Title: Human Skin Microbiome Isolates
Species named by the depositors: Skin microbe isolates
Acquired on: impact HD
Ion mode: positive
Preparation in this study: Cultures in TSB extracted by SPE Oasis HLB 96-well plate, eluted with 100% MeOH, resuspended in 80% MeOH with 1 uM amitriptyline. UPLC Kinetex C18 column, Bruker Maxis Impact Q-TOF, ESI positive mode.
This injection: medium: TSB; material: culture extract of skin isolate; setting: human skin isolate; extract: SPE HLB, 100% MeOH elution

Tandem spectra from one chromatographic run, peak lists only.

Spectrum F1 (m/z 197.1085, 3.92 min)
{"peaks": [[154.0500, 100], [98.0301, 55], [197.1080, 50], [70.0300, 49], [124.0845, 45], [169.1113, 40], [98.9438, 18], [153.0420, 16], [116.9585, 13], [100.0445, 12], [72.0466, 12], [132.9318, 12], [134.9707, 12], [141.1125, 12], [126.0512, 9], [180.0790, 8], [110.0403, 8], [155.0545, 7], [195.0913, 7], [111.9983, 7], [148.9886, 7], [128.0361, 6]]}

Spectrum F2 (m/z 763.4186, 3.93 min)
{"peaks": [[189.0662, 100], [360.1817, 29], [86.0641, 24], [229.1369, 23], [120.0531, 22], [263.1240, 21], [70.0302, 19], [155.0577, 18], [171.0545, 16], [86.0287, 15], [127.0595, 15], [183.1277, 14], [129.0757, 11], [760.3716, 11], [199.0870, 10], [601.3326, 9], [211.1253, 9], [190.0693, 8], [761.3663, 7], [361.1854, 7], [143.0927, 7], [227.0858, 7]]}

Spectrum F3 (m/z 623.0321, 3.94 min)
{"peaks": [[540.0042, 100], [623.0317, 88], [477.9853, 39], [558.0150, 34], [475.9894, 26], [393.9631, 24], [455.9824, 21], [189.0665, 19], [413.9709, 15], [415.9661, 15], [331.9441, 14], [351.9512, 10], [541.0075, 10], [289.9304, 8], [457.9797, 6], [290.9154, 6], [269.9230, 5], [353.9468, 5], [287.9349, 5], [329.9488, 5], [478.9837, 4], [125.9643, 4]]}

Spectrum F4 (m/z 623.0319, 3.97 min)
{"peaks": [[540.0037, 100], [623.0319, 91], [477.9857, 39], [558.0156, 33], [393.9630, 26], [475.9885, 24], [455.9825, 21], [189.0668, 17], [413.9706, 17], [331.9437, 13], [415.9666, 12], [541.0060, 9], [351.9508, 8], [289.9305, 8], [457.9800, 6], [269.9222, 6], [171.0545, 5], [290.9140, 5], [373.9561, 5], [287.9347, 5], [291.9267, 4], [333.9394, 4]]}

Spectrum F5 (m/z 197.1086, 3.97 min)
{"peaks": [[154.0497, 100], [98.0294, 48], [124.0855, 29], [169.1107, 28], [70.0303, 27], [197.1083, 25], [98.9452, 24], [153.0408, 14], [141.1110, 9], [116.9588, 8], [136.9938, 6], [132.9308, 6], [91.0233, 5], [134.9681, 5], [142.9288, 5], [100.0471, 5], [180.0853, 5], [72.0466, 4], [71.0343, 4], [152.0815, 4]]}

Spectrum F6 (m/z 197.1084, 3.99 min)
{"peaks": [[154.0491, 100], [70.0306, 63], [124.0839, 42], [98.0296, 38], [197.1077, 37], [153.0409, 22], [98.9454, 18], [72.0448, 13], [100.0445, 11], [116.9580, 10], [141.1128, 10], [169.1098, 9], [111.9983, 8], [180.0806, 7], [110.0398, 7], [130.9733, 7], [149.0830, 6], [108.0390, 6], [150.9438, 6], [125.0421, 6], [134.9724, 6], [135.0647, 5]]}

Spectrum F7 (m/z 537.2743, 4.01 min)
{"peaks": [[263.1241, 100], [129.0747, 50], [70.0298, 41], [169.1113, 38], [226.1379, 34], [120.0526, 33], [535.3188, 31], [84.0473, 26], [86.0637, 22], [211.1257, 20], [116.0415, 18], [136.0490, 18], [227.0878, 17], [245.1131, 17], [110.0420, 17], [217.1167, 17], [171.0536, 15], [197.1082, 15], [102.0256, 14], [264.1274, 14], [115.0570, 13], [143.0565, 12]]}

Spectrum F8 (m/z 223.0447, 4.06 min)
{"peaks": [[208.9934, 100], [190.9805, 80], [207.0136, 77], [209.9939, 19], [169.0118, 11], [130.9746, 10], [210.9915, 10], [191.9817, 10], [73.0109, 7], [112.9603, 7], [214.9664, 6], [95.0543, 6], [192.9793, 6], [208.0147, 6], [133.0729, 4]]}

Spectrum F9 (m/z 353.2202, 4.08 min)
{"peaks": [[353.2206, 100], [259.1537, 33], [351.2038, 25], [110.0422, 21], [120.0530, 20], [203.0872, 19], [129.0758, 18], [136.0496, 13], [84.0478, 13], [188.0625, 8], [335.2109, 8], [235.1524, 7], [103.0251, 6], [266.1445, 6], [270.1706, 6], [179.0840, 6], [260.1559, 5], [70.0296, 5], [116.0430, 5], [226.1342, 5], [231.1102, 5], [167.0939, 4]]}

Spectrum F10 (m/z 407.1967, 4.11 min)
{"peaks": [[407.1967, 100], [351.1315, 20], [263.0660, 9], [120.0523, 7], [129.0754, 6], [110.0424, 5], [405.2551, 5], [405.2159, 5], [84.0476, 4], [136.0493, 4], [70.0293, 3], [164.9607, 3], [116.0429, 3], [231.1075, 3], [211.1266, 2], [130.9764, 2], [264.0702, 2], [352.1305, 2], [86.0638, 2], [350.1241, 2], [226.1383, 2], [197.1045, 2]]}

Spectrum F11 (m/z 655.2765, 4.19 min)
{"peaks": [[655.2769, 100], [263.1261, 4], [596.2606, 4], [360.1822, 3], [129.0753, 3], [70.0306, 2], [155.0565, 2], [171.0536, 2], [120.0531, 2], [226.1377, 2], [189.0663, 2], [86.0268, 2], [110.0413, 2], [86.0641, 2], [84.0474, 1], [127.0594, 1], [361.1857, 1], [143.0554, 1], [143.0912, 1], [597.2635, 1], [264.1286, 1], [197.1077, 1]]}

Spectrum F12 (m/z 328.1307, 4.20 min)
{"peaks": [[298.1187, 100], [113.0314, 86], [268.1064, 77], [238.0936, 62], [259.1009, 42], [257.1023, 29], [245.1011, 20], [275.1156, 20], [269.1094, 15], [289.1122, 15], [239.0988, 13], [208.0804, 12], [227.0889, 12], [280.1039, 11], [228.0954, 9], [258.1103, 9], [229.0880, 9], [277.1093, 7], [215.0907, 6], [250.0948, 6], [236.0979, 6], [266.1117, 6]]}

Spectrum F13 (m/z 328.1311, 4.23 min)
{"peaks": [[298.1181, 100], [268.1042, 76], [238.0945, 44], [259.0988, 32], [257.1022, 24], [245.1012, 23], [113.0315, 20], [275.1139, 18], [227.0888, 14], [239.0998, 11], [280.1066, 11], [250.0930, 11], [269.1133, 10], [287.1134, 10], [130.9749, 9], [215.0857, 9], [223.0865, 9], [289.1117, 9], [258.1105, 9], [229.0856, 8], [246.1072, 8], [120.0534, 8]]}

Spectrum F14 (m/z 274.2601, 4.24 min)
{"peaks": [[274.2603, 100], [256.2477, 15], [88.0439, 9], [106.0563, 6], [130.9735, 5], [257.2489, 5], [102.0607, 5], [191.0680, 4], [218.0899, 4], [70.0312, 3], [91.0226, 2], [230.2323, 2], [233.1144, 2], [116.0583, 2], [156.0580, 2], [130.0383, 2], [235.1529, 2], [176.0946, 2], [148.9983, 2], [203.0713, 2]]}

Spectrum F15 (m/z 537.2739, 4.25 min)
{"peaks": [[263.1235, 100], [129.0758, 65], [226.1370, 43], [535.3243, 42], [169.1109, 35], [120.0528, 32], [70.0298, 31], [197.1091, 26], [391.1993, 25], [84.0477, 22], [136.0507, 21], [245.1141, 18], [86.0640, 18], [389.1775, 18], [116.0418, 17], [171.0544, 17], [127.0602, 16], [326.1613, 16], [389.2073, 15], [217.1124, 15], [535.3903, 15], [181.0746, 15]]}

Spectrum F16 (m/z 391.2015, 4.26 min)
{"peaks": [[391.2003, 100], [389.2108, 15], [110.0426, 5], [70.0311, 4], [129.0762, 4], [136.0503, 4], [84.0485, 3], [120.0529, 3], [197.1092, 2], [130.0395, 2], [166.0388, 2], [148.9926, 1], [86.0634, 1], [335.1771, 1], [248.1360, 1], [115.0574, 1], [224.1309, 1], [258.0887, 1], [221.0972, 1], [226.1349, 1], [130.9761, 1], [333.1945, 1]]}

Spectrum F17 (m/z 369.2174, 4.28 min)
{"peaks": [[175.0895, 100], [221.0994, 66], [84.9959, 47], [268.1171, 23], [222.1062, 22], [203.0866, 21], [176.0934, 19], [193.1027, 18], [133.0747, 17], [351.2048, 15], [161.0720, 15], [120.0527, 15], [177.1006, 12], [179.0835, 12], [160.0655, 11], [84.0489, 11], [188.0633, 10], [137.0369, 10], [147.0918, 10], [110.0419, 9], [157.0780, 9], [137.0717, 9]]}

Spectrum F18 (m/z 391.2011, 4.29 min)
{"peaks": [[391.2014, 100], [389.2137, 20], [84.0484, 8], [129.0749, 5], [110.0432, 5], [70.0299, 4], [130.9761, 3], [148.9873, 3], [120.0529, 3], [202.0913, 2], [130.0381, 2], [209.0452, 2], [136.0484, 2], [233.1487, 2], [167.0009, 2], [105.0428, 2], [226.1355, 2], [279.1185, 2], [231.1094, 2], [197.1088, 2], [266.1452, 2], [115.0590, 2]]}

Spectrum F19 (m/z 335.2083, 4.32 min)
{"peaks": [[335.2076, 100], [333.1583, 21], [234.1320, 16], [120.0540, 10], [188.1224, 8], [130.9756, 7], [105.0402, 7], [148.9883, 6], [110.0411, 6], [317.1994, 6], [318.1995, 5], [93.0389, 4], [130.0411, 4], [277.0876, 4], [81.0370, 4], [178.0642, 3], [119.0485, 3], [91.0214, 3], [132.0535, 3], [277.1591, 3], [84.0499, 3], [170.0613, 3]]}

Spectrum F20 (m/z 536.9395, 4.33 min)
{"peaks": [[263.1248, 100], [129.0760, 61], [70.0301, 56], [535.3192, 49], [136.0495, 39], [535.3897, 37], [226.1379, 30], [120.0533, 28], [197.1089, 27], [115.0574, 25], [264.1288, 23], [169.1121, 23], [84.0484, 20], [110.0415, 18], [534.3865, 18], [181.0768, 17], [240.1190, 16], [326.1637, 16], [227.0892, 16], [116.0445, 16], [215.1209, 15], [171.0559, 14]]}

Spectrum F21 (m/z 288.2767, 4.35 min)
{"peaks": [[288.2758, 100], [106.0563, 36], [88.0429, 14], [110.0415, 8], [70.0297, 8], [85.0671, 3], [107.0603, 3], [98.0288, 2], [113.0308, 2], [130.9720, 2], [95.0563, 2], [148.9875, 2], [116.0418, 2], [156.0527, 2], [120.0523, 2], [145.0720, 2], [93.0389, 2], [116.9596, 2], [166.9991, 2], [178.1144, 2], [71.0516, 2], [119.0565, 2]]}

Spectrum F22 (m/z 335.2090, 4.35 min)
{"peaks": [[335.2078, 100], [333.1570, 23], [317.1944, 7], [333.1982, 6], [107.0549, 6], [130.9757, 5], [148.9885, 5], [159.0683, 4], [110.0404, 4], [159.0941, 4], [93.0372, 4], [120.0553, 4], [277.0889, 4], [135.0894, 3], [109.0704, 3], [83.0518, 3], [121.0789, 3], [147.0892, 3], [167.0658, 3], [277.1725, 3], [111.0448, 3], [187.0043, 3]]}

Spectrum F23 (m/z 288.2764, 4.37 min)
{"peaks": [[288.2763, 100], [106.0567, 36], [88.0443, 17], [70.0288, 9], [130.9750, 7], [120.0523, 6], [148.9876, 5], [107.0564, 4], [84.0474, 4], [113.0299, 4], [110.0429, 4], [86.0270, 3], [270.2595, 3], [91.0222, 3], [71.0518, 3], [119.0579, 3], [174.9927, 3], [105.0418, 2], [224.1386, 2], [149.1080, 2]]}

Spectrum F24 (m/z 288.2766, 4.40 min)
{"peaks": [[288.2765, 100], [106.0567, 47], [88.0431, 25], [110.0426, 15], [70.0312, 12], [113.0325, 10], [130.9761, 9], [270.2646, 9], [120.0526, 5], [174.9961, 4], [148.9903, 4], [81.0358, 4], [93.0132, 4], [167.0038, 4]]}

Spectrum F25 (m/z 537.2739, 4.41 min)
{"peaks": [[263.1237, 100], [136.0503, 50], [129.0754, 44], [70.0301, 41], [535.3182, 38], [169.1106, 38], [226.1389, 34], [197.1070, 25], [217.1148, 22], [534.3792, 22], [389.1768, 21], [240.1165, 20], [155.0563, 19], [116.0424, 17], [110.0430, 17], [120.0522, 17], [245.1116, 15], [183.1273, 15], [227.0848, 13], [264.1255, 13], [215.1035, 13], [212.1232, 13]]}

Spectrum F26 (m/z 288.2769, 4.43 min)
{"peaks": [[288.2760, 100], [270.2637, 22], [120.0525, 19], [88.0430, 8], [113.0294, 8], [130.9743, 6], [148.9891, 5], [106.0564, 4], [244.2473, 4], [84.0492, 4], [102.0613, 4], [197.1099, 4], [112.9641, 4], [178.0417, 4], [136.0503, 3], [110.0439, 3], [166.9962, 3], [219.0880, 3]]}

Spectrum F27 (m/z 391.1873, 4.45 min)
{"peaks": [[391.1866, 100], [374.1825, 97], [359.1584, 61], [211.0604, 35], [375.1870, 32], [335.1228, 22], [360.1638, 14], [318.1159, 11], [389.2150, 11], [227.0559, 10], [336.1235, 8], [376.1837, 8], [195.0279, 8], [303.0941, 7], [212.0666, 6], [154.9923, 6], [165.0677, 5], [148.9865, 5], [147.0555, 4]]}

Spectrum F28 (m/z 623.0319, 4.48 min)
{"peaks": [[540.0038, 100], [623.0317, 81], [477.9854, 39], [558.0148, 33], [475.9895, 24], [393.9641, 23], [455.9820, 21], [413.9703, 16], [415.9669, 14], [331.9438, 13], [541.0065, 10], [351.9504, 9], [289.9300, 8], [457.9777, 7], [353.9455, 5], [290.9153, 5], [269.9221, 5], [373.9561, 5], [333.9385, 5], [287.9349, 5], [125.9644, 4]]}

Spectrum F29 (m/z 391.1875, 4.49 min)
{"peaks": [[374.1835, 100], [391.1880, 98], [359.1584, 53], [375.1865, 31], [211.0599, 30], [389.2137, 23], [335.1207, 15], [360.1604, 15], [318.1168, 14], [129.0754, 12], [376.1856, 10], [130.9763, 10], [110.0415, 10], [303.0910, 9], [212.0656, 7], [336.1274, 7], [361.1661, 7], [154.9910, 7], [179.0868, 6], [155.0643, 6], [136.0532, 6], [84.0469, 5]]}

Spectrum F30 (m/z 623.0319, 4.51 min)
{"peaks": [[540.0031, 100], [623.0309, 85], [477.9850, 39], [558.0145, 34], [393.9623, 25], [475.9891, 25], [455.9816, 19], [413.9695, 16], [415.9654, 14], [331.9426, 13], [351.9504, 10], [541.0059, 9], [289.9297, 9], [457.9781, 7], [269.9223, 6], [290.9145, 5], [353.9453, 5], [373.9549, 5], [329.9481, 5], [291.9259, 5], [287.9348, 4], [125.9648, 4]]}

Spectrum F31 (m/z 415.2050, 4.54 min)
{"peaks": [[119.0576, 100], [135.0544, 15], [120.0609, 13], [107.0560, 11], [91.0226, 5]]}

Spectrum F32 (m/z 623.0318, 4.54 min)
{"peaks": [[540.0037, 100], [623.0311, 93], [477.9846, 38], [558.0146, 34], [475.9892, 23], [393.9628, 22], [455.9821, 21], [415.9658, 14], [413.9701, 14], [331.9432, 13], [541.0050, 10], [351.9507, 9], [289.9314, 7], [457.9780, 6], [373.9556, 5], [290.9153, 5], [395.9583, 5], [353.9462, 4], [329.9480, 4]]}

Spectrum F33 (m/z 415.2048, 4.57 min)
{"peaks": [[119.0576, 100], [135.0548, 14], [120.0607, 12], [107.0564, 11], [91.0228, 5]]}

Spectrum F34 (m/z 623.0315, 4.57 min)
{"peaks": [[540.0036, 100], [623.0314, 89], [477.9851, 40], [558.0148, 33], [475.9896, 22], [393.9626, 22], [455.9826, 20], [413.9708, 16], [415.9654, 12], [331.9438, 12], [541.0070, 10], [351.9512, 9], [289.9296, 6], [457.9780, 6], [269.9227, 5], [125.9648, 5], [373.9555, 5], [329.9468, 5], [333.9395, 4], [291.9260, 4], [478.9812, 4], [287.9345, 4]]}

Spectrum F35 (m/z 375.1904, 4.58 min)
{"peaks": [[358.1869, 100], [375.1903, 98], [343.1628, 65], [359.1903, 29], [211.0599, 18], [344.1661, 17], [319.1245, 11], [179.0310, 8], [302.1209, 7], [360.1872, 6], [195.0638, 5], [154.9921, 5]]}

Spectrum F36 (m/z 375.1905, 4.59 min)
{"peaks": [[358.1870, 100], [375.1901, 92], [343.1628, 75], [359.1900, 29], [344.1663, 21], [211.0600, 19], [319.1249, 12], [179.0310, 10], [302.1209, 8], [360.1874, 7], [195.0637, 5], [345.1629, 5], [154.9922, 5], [287.0967, 4]]}

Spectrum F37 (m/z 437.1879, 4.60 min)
{"peaks": [[397.1732, 100], [437.1867, 28], [398.1756, 23], [415.1841, 20], [375.1904, 7], [416.1883, 6]]}

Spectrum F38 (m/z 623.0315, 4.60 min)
{"peaks": [[540.0038, 100], [623.0316, 86], [477.9853, 38], [558.0153, 29], [393.9636, 23], [475.9879, 22], [455.9836, 19], [415.9660, 14], [331.9428, 14], [413.9698, 13], [541.0055, 11], [351.9498, 9], [289.9312, 7], [457.9790, 6], [373.9554, 5], [353.9450, 4], [287.9343, 4], [395.9577, 4], [269.9231, 4], [478.9838, 4]]}

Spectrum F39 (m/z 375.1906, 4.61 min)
{"peaks": [[358.1868, 100], [375.1904, 84], [343.1630, 78], [359.1900, 29], [344.1661, 22], [211.0602, 19], [179.0312, 11], [319.1249, 11], [302.1212, 8], [360.1877, 7], [195.0633, 6], [154.9922, 5], [345.1631, 5], [287.0962, 5]]}

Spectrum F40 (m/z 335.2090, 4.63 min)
{"peaks": [[335.2082, 100], [130.9753, 11], [333.1891, 5], [167.0004, 4], [207.0677, 4], [117.0404, 4], [148.9875, 4], [294.2315, 4], [84.0486, 3], [145.0732, 3]]}

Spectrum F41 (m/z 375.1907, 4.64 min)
{"peaks": [[358.1867, 100], [375.1900, 84], [343.1630, 77], [359.1898, 29], [344.1652, 25], [211.0602, 21], [179.0314, 14], [319.1247, 12], [302.1221, 8], [154.9915, 8], [360.1876, 6], [345.1631, 5], [212.0639, 5], [287.0980, 4], [195.0631, 4]]}

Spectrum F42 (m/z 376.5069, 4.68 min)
{"peaks": [[358.1867, 100], [120.0524, 53], [343.1617, 43], [129.0750, 41], [148.9875, 31], [70.0321, 26], [130.9757, 24], [359.1924, 24], [211.0604, 20], [110.0431, 19], [302.1189, 17], [223.0288, 16], [318.2267, 15], [344.1652, 14], [136.0488, 13], [84.0475, 12], [319.1184, 12], [226.1394, 10], [171.0953, 9], [179.0341, 9], [231.1009, 9], [116.0434, 9]]}

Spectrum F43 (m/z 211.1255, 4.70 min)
{"peaks": [[138.1014, 100], [70.0302, 81], [98.0295, 76], [154.0492, 76], [211.1235, 38], [114.0627, 36], [183.1277, 31], [86.0641, 26], [155.1312, 19], [153.0418, 16], [155.0565, 12], [72.0093, 8], [110.0327, 8], [111.9982, 8], [139.1032, 7], [114.0241, 6], [130.9750, 6], [135.0647, 6], [166.0999, 6], [168.1155, 5], [194.0975, 5], [123.0614, 5]]}

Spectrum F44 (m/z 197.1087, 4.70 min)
{"peaks": [[154.0501, 100], [98.0293, 62], [124.0841, 44], [105.0050, 37], [70.0302, 37], [197.1088, 36], [169.1120, 36], [98.9449, 20], [91.0227, 19], [141.1120, 15], [119.0219, 14], [153.0421, 14], [155.0533, 11], [72.0452, 10], [109.0617, 6], [111.9968, 6], [137.0447, 6], [130.9736, 6], [100.0450, 6], [132.9323, 6], [180.0786, 5], [71.0349, 5]]}

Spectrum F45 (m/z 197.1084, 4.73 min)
{"peaks": [[154.0502, 100], [98.0290, 60], [70.0299, 42], [124.0842, 41], [105.0039, 38], [197.1091, 29], [119.0203, 29], [169.1103, 26], [153.0408, 22], [98.9447, 18], [91.0224, 14], [72.0459, 11], [77.0038, 9], [137.0467, 8], [106.0090, 7], [141.1158, 7], [71.0340, 6], [195.0951, 6], [99.0611, 5], [116.9586, 5], [95.0170, 5], [109.0376, 5]]}

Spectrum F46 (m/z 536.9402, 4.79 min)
{"peaks": [[461.1835, 100], [263.1249, 32], [462.1863, 21], [443.1714, 21], [479.1944, 16], [169.1117, 12], [70.0299, 12], [226.1379, 12], [534.3775, 11], [264.1286, 11], [129.0750, 9], [535.3189, 8], [423.1629, 8], [463.1829, 8], [136.0499, 7], [371.1640, 7], [371.2013, 7], [120.0551, 7], [116.0418, 7], [217.1132, 6], [155.0589, 6], [480.1968, 6]]}

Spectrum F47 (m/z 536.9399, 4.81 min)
{"peaks": [[461.1839, 100], [263.1230, 29], [479.1964, 24], [443.1714, 21], [462.1866, 20], [70.0304, 15], [129.0763, 14], [226.1353, 14], [136.0501, 11], [534.3750, 11], [217.1151, 8], [120.0518, 7], [169.1129, 7], [371.1660, 7], [166.0621, 7], [463.1842, 7], [405.1562, 7], [240.1145, 7], [264.1326, 5], [481.1918, 5], [155.0563, 5], [171.0518, 5]]}

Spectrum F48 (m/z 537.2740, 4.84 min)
{"peaks": [[461.1830, 100], [263.1239, 37], [443.1717, 25], [129.0756, 20], [479.1933, 19], [70.0306, 16], [136.0502, 15], [462.1872, 13], [169.1125, 13], [534.3890, 11], [217.1202, 11], [84.0463, 11], [480.1983, 9], [444.1728, 8], [143.0568, 8], [264.1253, 7], [423.1695, 7], [110.0431, 7], [115.0588, 7], [226.1381, 7], [389.1780, 7], [535.3851, 7]]}

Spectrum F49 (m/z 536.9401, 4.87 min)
{"peaks": [[461.1847, 100], [263.1247, 43], [443.1721, 32], [534.3816, 31], [479.1954, 26], [129.0757, 22], [462.1877, 17], [120.0532, 15], [136.0496, 14], [169.1108, 14], [226.1369, 12], [70.0293, 10], [480.1937, 10], [217.1148, 9], [245.1119, 9], [535.3167, 9], [209.0725, 8], [463.1772, 8], [535.3860, 8], [533.3836, 7], [143.0908, 7], [405.1544, 7]]}

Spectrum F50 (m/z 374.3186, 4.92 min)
{"peaks": [[255.2166, 100], [256.2208, 27], [130.9737, 10], [148.9864, 4]]}

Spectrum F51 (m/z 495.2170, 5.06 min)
{"peaks": [[495.2148, 100], [105.0037, 66], [439.1513, 18], [211.0596, 15], [120.0529, 6], [440.1514, 6], [155.0580, 4], [374.1870, 4], [195.0650, 4], [130.9741, 4], [106.0096, 4], [84.0472, 4], [129.0766, 4], [154.9917, 4], [318.1197, 4], [478.2151, 4], [70.0296, 4], [479.2197, 4], [493.2793, 4], [171.0498, 3], [86.0274, 3], [136.0499, 3]]}

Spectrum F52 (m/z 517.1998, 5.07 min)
{"peaks": [[517.1974, 100], [515.3660, 21], [333.0675, 7], [129.0759, 5], [213.0369, 5], [155.0571, 5], [127.0599, 4], [246.9672, 4], [120.0535, 4]]}

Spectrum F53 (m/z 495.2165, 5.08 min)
{"peaks": [[105.0039, 100], [495.2164, 97], [211.0602, 28], [439.1512, 23], [106.0063, 6], [478.2114, 6], [195.0630, 6], [440.1566, 5], [493.2831, 5], [373.1714, 5], [374.1804, 4], [154.9950, 4]]}

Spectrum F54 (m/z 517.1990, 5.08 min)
{"peaks": [[517.1993, 100], [515.3676, 16], [70.0299, 4], [475.2021, 3], [129.0752, 3], [120.0512, 3], [127.0635, 3], [193.0632, 3], [515.2780, 3], [148.9895, 3], [213.0367, 3], [514.3403, 3], [347.1879, 3], [167.0662, 2], [401.1880, 2], [115.0575, 2], [125.0659, 2]]}

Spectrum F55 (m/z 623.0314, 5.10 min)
{"peaks": [[540.0032, 100], [623.0311, 77], [477.9845, 36], [558.0149, 32], [393.9633, 25], [475.9895, 25], [455.9822, 22], [413.9695, 18], [415.9666, 14], [331.9431, 14], [351.9502, 10], [289.9307, 10], [541.0047, 9], [457.9766, 6], [287.9344, 6], [353.9460, 6], [269.9232, 5], [395.9604, 5], [290.9153, 5], [291.9255, 5], [329.9482, 5], [333.9383, 5]]}

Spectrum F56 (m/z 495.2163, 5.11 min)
{"peaks": [[105.0038, 100], [495.2155, 98], [439.1510, 22], [211.0592, 18], [440.1510, 7], [478.2212, 6], [106.0086, 5], [110.0403, 5], [493.2997, 5], [373.1783, 5], [130.9749, 4]]}

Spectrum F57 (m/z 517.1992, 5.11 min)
{"peaks": [[517.1968, 100], [515.3625, 19], [514.3597, 8], [129.0729, 7], [120.0529, 7], [169.1115, 7], [475.1952, 7], [333.0648, 6], [70.0295, 6], [127.0594, 6], [515.2867, 6], [110.0425, 5], [123.0135, 5], [155.0589, 5]]}

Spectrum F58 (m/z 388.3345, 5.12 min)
{"peaks": [[269.2334, 100], [255.2155, 40], [270.2345, 27], [256.2190, 14], [388.3326, 10], [130.9747, 6], [176.9904, 6], [271.2386, 4]]}

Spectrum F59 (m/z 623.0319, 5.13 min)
{"peaks": [[540.0037, 100], [623.0315, 76], [477.9852, 38], [558.0150, 32], [393.9635, 27], [475.9892, 26], [455.9823, 22], [413.9698, 17], [415.9661, 15], [331.9435, 15], [351.9506, 11], [541.0057, 9], [289.9303, 9], [457.9767, 7], [353.9456, 5], [269.9223, 5], [373.9554, 5], [329.9478, 5], [287.9344, 5], [125.9652, 5], [309.9409, 5], [395.9607, 4]]}

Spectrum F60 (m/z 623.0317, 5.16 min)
{"peaks": [[540.0027, 100], [623.0311, 80], [477.9839, 36], [558.0151, 34], [393.9631, 28], [475.9897, 24], [455.9821, 22], [413.9700, 15], [415.9654, 15], [331.9433, 13], [541.0071, 10], [351.9506, 9], [289.9309, 9], [457.9785, 6], [353.9451, 5], [269.9224, 5], [373.9552, 5], [290.9127, 5], [333.9396, 5], [125.9643, 5], [287.9352, 5], [329.9462, 5]]}

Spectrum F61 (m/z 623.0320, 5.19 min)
{"peaks": [[540.0035, 100], [623.0311, 78], [477.9848, 39], [558.0143, 31], [393.9631, 26], [475.9886, 23], [455.9818, 23], [331.9436, 16], [413.9711, 14], [415.9661, 14], [351.9491, 10], [541.0068, 9], [289.9301, 7], [457.9801, 6], [290.9151, 6], [269.9233, 6], [333.9402, 5], [353.9460, 5], [287.9349, 5], [395.9592, 5], [291.9263, 5], [373.9548, 4]]}

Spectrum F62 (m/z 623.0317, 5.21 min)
{"peaks": [[540.0034, 100], [623.0311, 83], [477.9848, 41], [558.0144, 36], [393.9632, 26], [475.9897, 24], [455.9822, 23], [415.9652, 16], [413.9695, 15], [331.9425, 14], [351.9507, 11], [541.0063, 9], [289.9292, 8], [457.9788, 8], [125.9644, 6], [353.9471, 6], [329.9485, 5], [333.9389, 5], [291.9260, 5], [373.9539, 5], [269.9227, 5], [395.9598, 5]]}

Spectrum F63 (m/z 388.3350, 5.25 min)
{"peaks": [[283.2491, 100], [132.0753, 66], [284.2545, 20], [114.0626, 11], [150.0876, 9], [388.3342, 8], [88.0444, 5]]}
